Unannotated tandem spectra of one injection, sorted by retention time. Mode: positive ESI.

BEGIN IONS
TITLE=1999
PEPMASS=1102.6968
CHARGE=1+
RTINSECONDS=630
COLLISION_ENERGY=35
665.285 999
666.361 627
1084.571 356
647.280 284
1083.639 195
485.278 184
648.317 181
1044.356 178
486.195 157
1043.410 106
END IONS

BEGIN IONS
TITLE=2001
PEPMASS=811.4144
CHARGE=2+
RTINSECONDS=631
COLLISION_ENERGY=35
736.604 999
680.136 410
788.175 178
737.616 160
1164.510 152
1165.608 114
666.612 79
723.125 70
680.999 66
722.435 65
END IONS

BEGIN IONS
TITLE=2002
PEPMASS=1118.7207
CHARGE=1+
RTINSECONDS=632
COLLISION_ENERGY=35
990.778 999
667.060 659
END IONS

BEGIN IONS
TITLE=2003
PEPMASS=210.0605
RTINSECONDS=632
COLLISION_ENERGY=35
192.923 999
175.052 58
END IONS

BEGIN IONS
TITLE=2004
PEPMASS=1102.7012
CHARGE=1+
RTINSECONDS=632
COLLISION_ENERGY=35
665.287 999
666.305 677
1084.661 416
647.259 273
1044.551 238
1083.573 215
485.284 208
648.338 200
486.263 171
892.447 119
END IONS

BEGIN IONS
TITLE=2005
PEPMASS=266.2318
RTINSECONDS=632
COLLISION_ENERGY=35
237.988 999
202.099 710
249.214 281
251.178 250
248.119 197
174.138 106
166.157 85
225.053 72
167.155 71
222.204 61
END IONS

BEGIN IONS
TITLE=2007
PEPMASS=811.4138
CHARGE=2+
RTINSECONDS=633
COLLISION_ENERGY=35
736.736 999
680.154 489
737.465 319
680.900 192
1165.508 174
788.218 168
666.554 129
722.763 127
1164.555 106
1066.469 88
END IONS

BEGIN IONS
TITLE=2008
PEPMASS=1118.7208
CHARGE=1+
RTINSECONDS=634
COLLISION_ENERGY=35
733.531 999
END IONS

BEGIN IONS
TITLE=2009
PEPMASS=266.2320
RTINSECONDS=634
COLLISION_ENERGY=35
237.903 999
201.993 550
249.049 401
251.096 298
248.028 238
174.142 113
238.999 92
167.095 85
230.146 82
222.260 81
END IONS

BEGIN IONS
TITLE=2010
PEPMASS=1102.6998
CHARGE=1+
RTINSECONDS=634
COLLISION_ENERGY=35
665.305 999
666.343 739
1084.619 334
647.282 322
648.281 236
485.292 229
1044.439 211
486.240 169
1083.702 157
892.447 124
END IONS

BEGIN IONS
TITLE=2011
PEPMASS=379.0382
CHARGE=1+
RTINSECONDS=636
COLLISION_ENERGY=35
310.957 999
310.054 391
END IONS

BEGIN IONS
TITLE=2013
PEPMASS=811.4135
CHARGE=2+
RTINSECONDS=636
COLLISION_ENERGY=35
736.643 999
680.603 398
679.779 189
737.505 147
1165.565 133
1164.602 133
788.613 108
722.687 103
666.103 98
793.621 76
END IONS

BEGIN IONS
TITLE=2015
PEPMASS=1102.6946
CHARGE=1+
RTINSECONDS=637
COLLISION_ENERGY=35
665.295 999
666.300 753
1084.519 434
485.382 302
647.283 301
648.335 273
486.332 207
1044.533 195
892.467 172
1083.537 123
END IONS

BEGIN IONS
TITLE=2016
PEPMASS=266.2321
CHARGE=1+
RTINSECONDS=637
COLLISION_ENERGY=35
237.999 999
249.157 527
202.066 510
251.084 311
248.151 247
239.000 226
166.049 129
223.118 124
175.148 98
220.217 93
END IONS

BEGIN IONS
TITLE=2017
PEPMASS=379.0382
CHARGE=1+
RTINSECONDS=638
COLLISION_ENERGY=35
310.974 999
309.986 307
END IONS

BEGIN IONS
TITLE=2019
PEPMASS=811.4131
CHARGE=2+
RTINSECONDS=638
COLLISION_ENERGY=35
736.613 999
680.085 469
788.099 195
1164.563 156
737.521 126
722.736 124
1165.543 103
681.018 81
665.959 73
1065.525 72
END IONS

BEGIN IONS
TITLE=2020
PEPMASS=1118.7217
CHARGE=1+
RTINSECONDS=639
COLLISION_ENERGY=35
339.337 999
END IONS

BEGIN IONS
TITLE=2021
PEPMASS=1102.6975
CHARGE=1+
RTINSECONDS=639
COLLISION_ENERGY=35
666.363 999
665.297 970
1084.633 406
647.312 303
485.331 300
648.341 289
1044.481 260
486.382 214
1083.645 187
971.576 128
END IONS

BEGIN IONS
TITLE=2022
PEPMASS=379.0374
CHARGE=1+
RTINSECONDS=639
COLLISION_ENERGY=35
311.029 999
310.115 398
END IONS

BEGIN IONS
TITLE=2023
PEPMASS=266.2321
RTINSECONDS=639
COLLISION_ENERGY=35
237.974 999
202.117 712
249.133 707
248.125 201
250.994 178
225.024 109
222.130 96
167.019 93
239.180 93
174.010 88
END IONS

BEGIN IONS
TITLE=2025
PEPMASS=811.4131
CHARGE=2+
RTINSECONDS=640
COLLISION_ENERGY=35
736.733 999
680.170 475
737.508 193
1165.577 138
788.596 135
1164.596 130
681.012 124
722.746 119
666.079 114
787.846 79
END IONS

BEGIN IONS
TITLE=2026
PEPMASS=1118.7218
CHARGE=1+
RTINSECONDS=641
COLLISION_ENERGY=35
1073.069 999
END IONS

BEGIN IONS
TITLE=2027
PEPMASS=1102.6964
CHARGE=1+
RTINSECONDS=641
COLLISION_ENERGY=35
665.245 999
666.358 868
1084.540 464
647.244 361
486.237 252
648.314 250
485.255 239
1044.481 211
892.492 179
607.248 168
END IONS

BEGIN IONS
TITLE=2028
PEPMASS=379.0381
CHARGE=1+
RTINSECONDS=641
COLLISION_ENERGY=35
310.986 999
310.011 336
END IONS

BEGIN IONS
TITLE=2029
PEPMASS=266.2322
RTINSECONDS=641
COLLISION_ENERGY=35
238.046 999
202.077 679
248.123 421
251.088 397
249.214 314
225.112 185
221.016 162
173.985 129
191.969 126
165.952 116
END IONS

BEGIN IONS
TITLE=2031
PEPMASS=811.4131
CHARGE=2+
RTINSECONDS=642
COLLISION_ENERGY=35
736.734 999
680.537 522
737.463 266
788.345 172
1165.579 170
679.824 138
666.188 122
723.062 120
1164.472 89
793.195 79
END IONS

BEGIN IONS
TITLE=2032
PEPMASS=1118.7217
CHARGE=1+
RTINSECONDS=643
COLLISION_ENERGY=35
485.346 999
681.378 259
646.120 223
END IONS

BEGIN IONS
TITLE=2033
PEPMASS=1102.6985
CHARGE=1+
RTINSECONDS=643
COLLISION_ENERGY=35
665.268 999
666.375 605
1084.713 292
485.295 251
647.374 243
486.236 212
648.357 198
1044.469 187
1083.621 145
607.389 125
END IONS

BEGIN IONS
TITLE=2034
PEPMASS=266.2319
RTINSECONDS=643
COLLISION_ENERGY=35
238.014 999
202.087 573
249.102 338
224.866 322
248.024 249
251.122 183
174.050 133
166.140 123
223.130 104
194.200 86
END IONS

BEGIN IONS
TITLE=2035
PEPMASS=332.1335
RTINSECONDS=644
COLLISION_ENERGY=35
314.171 999
170.134 71
152.083 66
END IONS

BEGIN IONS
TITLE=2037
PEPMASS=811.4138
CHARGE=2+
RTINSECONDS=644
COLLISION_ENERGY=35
736.998 999
736.330 872
680.112 813
788.125 293
1164.529 273
666.083 188
1165.549 165
681.051 125
723.091 124
722.419 104
END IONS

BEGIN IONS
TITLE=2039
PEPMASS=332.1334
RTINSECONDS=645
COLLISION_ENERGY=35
314.141 999
170.123 84
152.151 80
END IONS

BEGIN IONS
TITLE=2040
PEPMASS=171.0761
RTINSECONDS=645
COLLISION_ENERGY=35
89.113 999
153.038 559
154.154 104
138.986 69
130.175 58
125.088 48
END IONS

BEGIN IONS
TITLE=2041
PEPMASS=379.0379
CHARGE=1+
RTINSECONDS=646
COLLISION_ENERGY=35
310.967 999
310.003 315
END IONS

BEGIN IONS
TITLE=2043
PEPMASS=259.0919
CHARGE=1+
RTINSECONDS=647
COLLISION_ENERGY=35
130.153 999
END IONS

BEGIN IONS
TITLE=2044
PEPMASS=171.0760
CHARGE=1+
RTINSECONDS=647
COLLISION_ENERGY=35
153.056 999
139.083 160
154.143 105
130.069 104
125.130 82
143.102 72
109.132 47
END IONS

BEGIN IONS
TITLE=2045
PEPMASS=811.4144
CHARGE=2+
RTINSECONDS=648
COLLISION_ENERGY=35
736.609 999
680.109 551
737.561 208
788.156 167
1164.450 143
1165.551 120
681.003 118
666.573 102
723.059 86
793.197 73
END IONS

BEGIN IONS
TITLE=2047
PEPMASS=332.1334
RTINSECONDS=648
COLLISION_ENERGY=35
314.166 999
170.185 85
152.152 66
END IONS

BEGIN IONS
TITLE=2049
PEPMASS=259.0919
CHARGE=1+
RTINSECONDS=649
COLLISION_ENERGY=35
130.110 999
END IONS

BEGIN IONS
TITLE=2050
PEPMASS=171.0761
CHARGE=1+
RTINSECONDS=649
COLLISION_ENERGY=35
89.093 999
153.092 561
143.095 54
139.118 53
130.111 46
154.160 44
END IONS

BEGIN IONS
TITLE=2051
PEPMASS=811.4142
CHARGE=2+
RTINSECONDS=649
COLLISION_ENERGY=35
736.630 999
680.494 352
737.446 221
679.806 185
788.395 183
1164.590 137
666.060 131
1165.560 114
722.669 107
793.167 75
END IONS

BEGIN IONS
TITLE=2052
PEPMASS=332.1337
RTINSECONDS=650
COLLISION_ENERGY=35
314.150 999
170.140 84
152.189 69
END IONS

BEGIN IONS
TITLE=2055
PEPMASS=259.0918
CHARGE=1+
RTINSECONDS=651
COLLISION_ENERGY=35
217.913 999
184.990 743
240.964 555
250.148 276
170.909 228
175.139 121
130.906 114
235.016 114
133.094 110
160.186 84
END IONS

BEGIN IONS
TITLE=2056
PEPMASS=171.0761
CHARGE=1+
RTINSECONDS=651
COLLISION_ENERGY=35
153.063 999
139.127 151
154.115 71
129.999 52
END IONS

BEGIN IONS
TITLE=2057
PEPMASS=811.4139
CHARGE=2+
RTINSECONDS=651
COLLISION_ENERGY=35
737.078 999
736.465 683
680.142 656
788.271 259
666.250 208
722.817 197
1165.615 183
680.933 166
1164.583 155
793.991 140
END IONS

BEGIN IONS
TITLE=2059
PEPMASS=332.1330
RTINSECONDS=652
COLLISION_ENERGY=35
314.116 999
152.132 80
170.069 76
END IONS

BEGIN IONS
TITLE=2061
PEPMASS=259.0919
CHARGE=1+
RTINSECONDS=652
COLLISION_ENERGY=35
130.096 999
END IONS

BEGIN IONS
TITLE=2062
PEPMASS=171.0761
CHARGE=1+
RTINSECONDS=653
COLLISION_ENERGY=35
89.110 999
153.147 451
139.070 50
130.151 46
154.166 45
END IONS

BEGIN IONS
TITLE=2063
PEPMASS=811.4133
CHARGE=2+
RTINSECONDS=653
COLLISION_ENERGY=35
736.621 999
680.493 278
737.489 249
679.826 230
788.148 176
1164.539 147
666.118 126
1165.583 113
722.633 106
1065.517 76
END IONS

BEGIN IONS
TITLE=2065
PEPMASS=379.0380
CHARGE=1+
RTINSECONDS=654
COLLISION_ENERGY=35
311.028 999
310.125 407
END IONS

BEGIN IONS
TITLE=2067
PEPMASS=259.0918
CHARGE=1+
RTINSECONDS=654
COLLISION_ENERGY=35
130.161 999
END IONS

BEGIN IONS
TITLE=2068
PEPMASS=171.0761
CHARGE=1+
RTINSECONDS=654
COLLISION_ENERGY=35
153.135 999
139.028 126
130.061 109
143.114 85
END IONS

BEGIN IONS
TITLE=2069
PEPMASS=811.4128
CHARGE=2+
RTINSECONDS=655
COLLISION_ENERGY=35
736.630 999
680.114 458
737.477 234
788.220 172
1164.559 131
666.052 121
1165.564 120
680.976 104
793.533 90
723.151 61
END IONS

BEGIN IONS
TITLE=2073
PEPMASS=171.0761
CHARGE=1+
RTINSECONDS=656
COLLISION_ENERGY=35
153.046 999
139.128 148
130.064 121
154.123 100
135.114 94
125.130 82
97.017 49
107.110 41
END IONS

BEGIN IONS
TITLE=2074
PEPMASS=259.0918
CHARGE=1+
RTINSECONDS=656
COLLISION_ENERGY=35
84.121 999
218.111 148
185.104 95
END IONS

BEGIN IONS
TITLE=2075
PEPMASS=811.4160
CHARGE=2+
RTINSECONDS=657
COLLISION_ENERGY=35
736.687 999
680.177 421
737.587 301
788.277 182
681.002 153
1165.620 127
793.654 123
1164.609 114
722.759 112
666.203 109
END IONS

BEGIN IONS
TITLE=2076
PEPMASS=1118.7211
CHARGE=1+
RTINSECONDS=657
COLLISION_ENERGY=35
1099.632 999
END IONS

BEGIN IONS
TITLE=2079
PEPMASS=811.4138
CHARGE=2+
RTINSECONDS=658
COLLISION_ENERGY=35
737.094 999
680.137 581
736.332 359
1164.553 194
788.213 154
1165.545 138
681.034 132
666.513 111
723.083 96
1065.504 77
END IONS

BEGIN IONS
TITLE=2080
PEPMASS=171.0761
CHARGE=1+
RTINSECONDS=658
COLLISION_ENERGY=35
89.097 999
153.091 393
130.095 88
139.123 78
154.126 50
143.127 47
135.172 45
END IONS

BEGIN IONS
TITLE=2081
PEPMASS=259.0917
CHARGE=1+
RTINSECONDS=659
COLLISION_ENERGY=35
130.114 999
END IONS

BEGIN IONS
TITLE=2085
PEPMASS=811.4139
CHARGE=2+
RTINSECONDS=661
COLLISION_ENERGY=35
736.586 999
680.081 489
737.471 196
788.129 171
1164.542 157
666.108 136
722.680 114
1165.511 111
680.952 91
793.207 66
END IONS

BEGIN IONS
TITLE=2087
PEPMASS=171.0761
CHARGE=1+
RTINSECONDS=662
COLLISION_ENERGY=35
153.039 999
139.146 362
154.097 220
143.172 215
130.013 173
125.154 76
111.125 64
97.127 63
107.135 62
162.208 49
END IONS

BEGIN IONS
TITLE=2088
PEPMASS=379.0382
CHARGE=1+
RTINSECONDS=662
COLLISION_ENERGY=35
310.989 999
309.998 306
END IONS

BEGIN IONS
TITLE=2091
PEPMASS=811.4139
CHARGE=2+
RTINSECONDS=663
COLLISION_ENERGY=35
737.019 999
736.348 850
680.523 533
679.804 378
1164.546 256
722.767 203
788.541 189
1165.611 175
666.130 174
787.812 159
END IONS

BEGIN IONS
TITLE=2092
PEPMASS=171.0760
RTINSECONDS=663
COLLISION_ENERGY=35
153.160 999
154.016 361
130.033 243
139.142 213
143.161 164
125.105 108
129.023 64
END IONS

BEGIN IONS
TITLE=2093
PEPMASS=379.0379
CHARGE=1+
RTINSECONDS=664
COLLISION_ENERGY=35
310.960 999
310.043 397
END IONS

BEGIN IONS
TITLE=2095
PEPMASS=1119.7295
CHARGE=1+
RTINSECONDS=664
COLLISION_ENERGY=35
1075.646 999
1073.608 827
1087.328 663
END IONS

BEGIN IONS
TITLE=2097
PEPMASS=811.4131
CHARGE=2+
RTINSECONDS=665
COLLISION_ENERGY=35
736.665 999
680.137 501
737.571 239
1164.500 145
1165.559 137
788.634 124
680.956 109
722.718 103
666.513 100
787.939 98
END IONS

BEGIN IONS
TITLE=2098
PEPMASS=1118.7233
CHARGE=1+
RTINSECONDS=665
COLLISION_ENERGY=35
909.057 999
END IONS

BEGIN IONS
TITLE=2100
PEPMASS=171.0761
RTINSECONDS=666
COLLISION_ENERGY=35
89.068 999
153.047 403
153.985 114
135.130 61
130.097 51
139.099 45
END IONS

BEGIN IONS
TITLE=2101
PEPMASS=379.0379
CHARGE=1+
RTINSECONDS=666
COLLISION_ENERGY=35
311.019 999
310.165 470
END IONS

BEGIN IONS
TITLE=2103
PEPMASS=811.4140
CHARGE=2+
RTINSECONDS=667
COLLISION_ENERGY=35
736.704 999
680.490 404
737.467 153
679.781 148
788.520 145
666.057 142
1164.625 132
722.762 118
1165.651 113
1222.527 76
END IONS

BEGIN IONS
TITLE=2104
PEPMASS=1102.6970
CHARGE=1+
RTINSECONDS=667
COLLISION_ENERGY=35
665.307 999
666.370 728
1084.645 411
647.309 247
485.205 220
1044.357 210
648.289 197
486.202 152
892.499 138
1083.583 98
END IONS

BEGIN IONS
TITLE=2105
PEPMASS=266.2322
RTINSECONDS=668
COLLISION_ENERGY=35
237.967 999
202.068 593
249.094 380
251.007 306
222.076 144
247.939 139
225.108 119
192.018 110
166.109 84
220.058 80
END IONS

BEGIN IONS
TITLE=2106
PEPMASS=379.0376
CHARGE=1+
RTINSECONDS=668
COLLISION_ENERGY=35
310.993 999
310.022 402
END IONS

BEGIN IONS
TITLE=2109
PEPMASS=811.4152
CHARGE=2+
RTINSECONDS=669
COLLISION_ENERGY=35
736.623 999
680.071 410
788.126 153
737.551 136
1164.563 128
1165.570 120
722.563 110
681.102 81
666.497 78
793.577 72
END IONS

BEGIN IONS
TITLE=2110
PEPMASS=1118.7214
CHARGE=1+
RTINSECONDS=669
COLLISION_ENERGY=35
456.952 999
END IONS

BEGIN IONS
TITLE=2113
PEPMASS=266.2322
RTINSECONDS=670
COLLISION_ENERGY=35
238.069 999
202.127 775
248.093 301
251.052 269
249.087 250
225.073 224
222.212 134
219.938 114
250.091 100
238.997 85
END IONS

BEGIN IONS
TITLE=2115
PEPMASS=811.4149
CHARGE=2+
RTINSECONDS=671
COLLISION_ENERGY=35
736.585 999
680.081 485
737.482 237
788.184 180
1164.484 149
1165.544 131
723.127 113
666.033 108
680.989 101
793.253 72
END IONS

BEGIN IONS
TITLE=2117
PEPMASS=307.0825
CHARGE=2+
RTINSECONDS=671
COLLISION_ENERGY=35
130.108 999
298.564 957
355.123 928
484.080 660
275.674 515
242.720 348
269.610 328
538.165 145
299.198 141
356.189 118
END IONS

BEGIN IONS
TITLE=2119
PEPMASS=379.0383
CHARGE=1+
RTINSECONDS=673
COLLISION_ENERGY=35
311.036 999
310.134 387
END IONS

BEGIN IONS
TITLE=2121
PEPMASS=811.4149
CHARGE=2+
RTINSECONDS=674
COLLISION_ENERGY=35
737.076 999
680.126 762
736.476 657
788.268 284
666.195 267
1165.554 240
722.678 202
1164.549 190
680.925 182
789.020 171
END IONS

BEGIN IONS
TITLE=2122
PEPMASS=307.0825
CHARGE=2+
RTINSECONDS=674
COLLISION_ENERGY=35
355.111 999
130.125 927
298.577 853
484.088 560
275.618 521
242.716 330
269.545 320
299.235 165
538.098 121
356.180 118
END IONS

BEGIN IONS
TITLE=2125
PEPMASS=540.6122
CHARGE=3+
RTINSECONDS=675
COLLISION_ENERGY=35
736.396 999
524.820 362
491.449 288
449.277 228
679.961 221
504.460 221
404.673 183
405.756 146
288.178 127
397.303 120
END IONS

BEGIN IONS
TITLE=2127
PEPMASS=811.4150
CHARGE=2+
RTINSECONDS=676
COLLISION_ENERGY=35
736.674 999
680.117 464
737.501 290
1165.616 173
788.186 171
680.895 147
723.096 141
1164.567 130
666.265 93
1222.655 76
END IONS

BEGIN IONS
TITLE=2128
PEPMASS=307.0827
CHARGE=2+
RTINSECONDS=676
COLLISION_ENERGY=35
355.107 999
298.550 872
130.059 835
275.563 540
484.133 535
269.735 404
242.547 283
538.171 144
409.160 121
299.222 112
END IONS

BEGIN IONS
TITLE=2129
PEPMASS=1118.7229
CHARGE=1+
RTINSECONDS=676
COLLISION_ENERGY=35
908.458 999
END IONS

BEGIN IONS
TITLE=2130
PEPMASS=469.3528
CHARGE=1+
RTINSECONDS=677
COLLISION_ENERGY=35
423.164 999
450.897 790
394.237 683
378.925 633
427.939 478
340.244 452
373.331 343
353.962 341
370.981 325
276.916 272
END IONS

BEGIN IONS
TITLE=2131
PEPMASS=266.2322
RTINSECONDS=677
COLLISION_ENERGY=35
237.951 999
202.096 675
251.020 316
248.125 302
248.995 172
223.058 137
166.084 105
203.124 86
225.099 77
191.969 72
END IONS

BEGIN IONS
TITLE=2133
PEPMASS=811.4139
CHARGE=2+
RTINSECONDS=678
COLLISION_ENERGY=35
736.626 999
680.088 456
788.129 160
1164.599 159
737.514 132
666.102 121
1165.586 102
680.975 79
722.387 75
1221.649 75
END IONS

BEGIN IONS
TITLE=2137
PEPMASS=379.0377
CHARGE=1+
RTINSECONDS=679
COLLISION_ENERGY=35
310.973 999
310.042 400
END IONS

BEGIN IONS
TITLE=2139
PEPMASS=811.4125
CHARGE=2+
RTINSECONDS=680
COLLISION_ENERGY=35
737.031 999
680.111 563
736.312 492
1165.579 159
1164.560 158
722.734 146
788.591 139
680.961 131
666.537 109
787.851 100
END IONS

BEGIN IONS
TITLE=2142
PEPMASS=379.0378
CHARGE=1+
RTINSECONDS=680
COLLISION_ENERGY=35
310.985 999
310.029 373
END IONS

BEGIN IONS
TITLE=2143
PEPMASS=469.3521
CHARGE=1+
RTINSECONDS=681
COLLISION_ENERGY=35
450.833 999
459.885 492
444.760 360
372.062 319
371.138 299
356.092 263
314.922 256
415.032 237
451.807 213
437.770 195
END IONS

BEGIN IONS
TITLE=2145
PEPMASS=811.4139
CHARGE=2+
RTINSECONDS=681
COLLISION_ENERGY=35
736.758 999
680.565 392
737.487 285
679.962 261
1165.591 151
722.717 150
1164.597 132
666.245 125
788.207 121
723.494 81
END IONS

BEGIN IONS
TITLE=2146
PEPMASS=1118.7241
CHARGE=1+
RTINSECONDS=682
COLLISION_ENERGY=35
985.444 999
END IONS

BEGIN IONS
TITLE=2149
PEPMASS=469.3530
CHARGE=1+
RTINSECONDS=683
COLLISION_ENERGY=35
426.967 999
451.153 888
323.091 797
349.426 434
398.075 419
371.997 353
451.806 346
288.273 290
353.252 288
316.838 276
END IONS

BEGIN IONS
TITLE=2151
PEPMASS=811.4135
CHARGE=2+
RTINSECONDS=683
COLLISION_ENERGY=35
736.659 999
680.467 411
737.520 289
788.387 213
1165.577 183
679.810 182
1164.594 151
666.403 118
722.661 110
1222.616 58
END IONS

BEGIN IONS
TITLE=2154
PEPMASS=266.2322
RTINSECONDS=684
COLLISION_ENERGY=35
238.040 999
202.114 901
249.156 458
248.189 303
250.988 252
167.105 197
166.051 124
225.126 117
174.086 96
250.119 89
END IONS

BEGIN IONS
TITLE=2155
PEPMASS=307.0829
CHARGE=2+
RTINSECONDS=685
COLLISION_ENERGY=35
355.017 999
130.100 848
298.570 700
484.070 592
275.613 430
269.659 408
242.606 273
538.089 149
409.095 114
299.227 114
END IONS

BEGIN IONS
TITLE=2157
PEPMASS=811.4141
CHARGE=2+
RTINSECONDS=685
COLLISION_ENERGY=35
736.641 999
680.494 339
737.452 279
679.846 235
788.581 167
1164.585 141
787.895 122
1165.584 115
666.159 98
723.059 73
END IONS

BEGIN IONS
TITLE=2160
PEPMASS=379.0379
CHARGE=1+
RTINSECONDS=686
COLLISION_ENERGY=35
310.964 999
310.055 371
END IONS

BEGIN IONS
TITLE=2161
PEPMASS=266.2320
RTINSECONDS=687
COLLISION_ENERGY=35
237.945 999
202.015 451
249.104 294
250.903 273
248.079 242
223.136 104
166.141 92
220.979 73
249.818 70
174.130 69
END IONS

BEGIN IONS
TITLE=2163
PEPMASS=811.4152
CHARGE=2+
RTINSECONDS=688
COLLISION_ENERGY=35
737.048 999
680.142 661
736.331 532
788.227 211
1164.605 198
1165.631 176
722.686 169
680.968 152
666.563 128
1221.839 87
END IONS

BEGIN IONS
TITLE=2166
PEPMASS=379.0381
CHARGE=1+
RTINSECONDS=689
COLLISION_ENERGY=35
310.979 999
309.953 306
END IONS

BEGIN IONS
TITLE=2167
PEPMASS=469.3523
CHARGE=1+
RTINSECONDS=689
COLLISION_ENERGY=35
451.056 999
452.103 296
344.349 251
286.944 245
443.097 239
340.200 195
373.411 190
425.287 186
294.777 174
448.847 165
END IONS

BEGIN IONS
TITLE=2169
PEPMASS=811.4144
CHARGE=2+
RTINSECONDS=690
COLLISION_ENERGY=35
736.596 999
680.137 481
737.380 251
788.213 177
1165.526 162
1164.569 152
666.125 125
722.641 124
681.027 113
794.047 84
END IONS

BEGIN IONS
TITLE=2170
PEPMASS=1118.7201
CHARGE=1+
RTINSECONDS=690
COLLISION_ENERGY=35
667.345 999
END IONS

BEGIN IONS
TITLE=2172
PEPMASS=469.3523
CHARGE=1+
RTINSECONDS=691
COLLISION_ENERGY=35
450.858 999
425.252 460
337.055 443
387.243 432
294.184 348
428.033 338
442.006 321
435.072 309
366.035 305
422.264 282
END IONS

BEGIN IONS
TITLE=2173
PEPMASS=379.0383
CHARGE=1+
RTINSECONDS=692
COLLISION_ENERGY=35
310.967 999
309.986 340
END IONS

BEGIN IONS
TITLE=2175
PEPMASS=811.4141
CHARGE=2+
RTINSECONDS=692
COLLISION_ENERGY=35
737.041 999
736.346 542
680.121 520
788.185 239
1164.572 176
1165.589 170
722.663 166
666.126 161
680.923 154
728.078 106
END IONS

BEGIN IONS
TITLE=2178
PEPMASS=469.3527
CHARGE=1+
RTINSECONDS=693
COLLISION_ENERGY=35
451.067 999
395.013 642
409.106 565
332.969 555
426.201 470
207.038 457
340.140 396
285.154 331
249.243 327
379.103 305
END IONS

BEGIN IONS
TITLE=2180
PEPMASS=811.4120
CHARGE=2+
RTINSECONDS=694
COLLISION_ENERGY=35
736.646 999
680.122 482
788.192 201
1164.546 153
737.560 147
666.197 133
1165.583 120
680.980 112
722.654 94
793.949 77
END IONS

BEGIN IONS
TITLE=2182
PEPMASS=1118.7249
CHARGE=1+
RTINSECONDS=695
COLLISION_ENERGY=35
908.272 999
END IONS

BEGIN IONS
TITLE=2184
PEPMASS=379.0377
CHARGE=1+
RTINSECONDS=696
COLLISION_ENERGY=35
310.973 999
309.984 297
END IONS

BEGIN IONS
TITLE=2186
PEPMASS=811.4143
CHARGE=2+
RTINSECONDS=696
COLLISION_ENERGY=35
736.645 999
680.186 500
788.169 220
737.469 219
1164.598 144
722.651 141
1165.592 134
666.142 112
793.511 99
681.070 92
END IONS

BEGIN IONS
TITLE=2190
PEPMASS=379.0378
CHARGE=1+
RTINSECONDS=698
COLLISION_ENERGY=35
310.928 999
309.912 305
END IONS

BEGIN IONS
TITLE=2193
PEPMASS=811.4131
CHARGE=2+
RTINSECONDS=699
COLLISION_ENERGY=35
736.657 999
680.497 319
737.487 234
679.849 204
788.265 188
1164.532 127
1165.560 121
722.681 118
666.157 112
1065.587 67
END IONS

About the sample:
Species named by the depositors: Brassica oleracea var. capitata
MS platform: LTQ-FT (Thermo Fisher Scientific)
Sample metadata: cultivar: Teruyoshi; organism: Brassica oleracea var. capitata; tissue: leaf
Title: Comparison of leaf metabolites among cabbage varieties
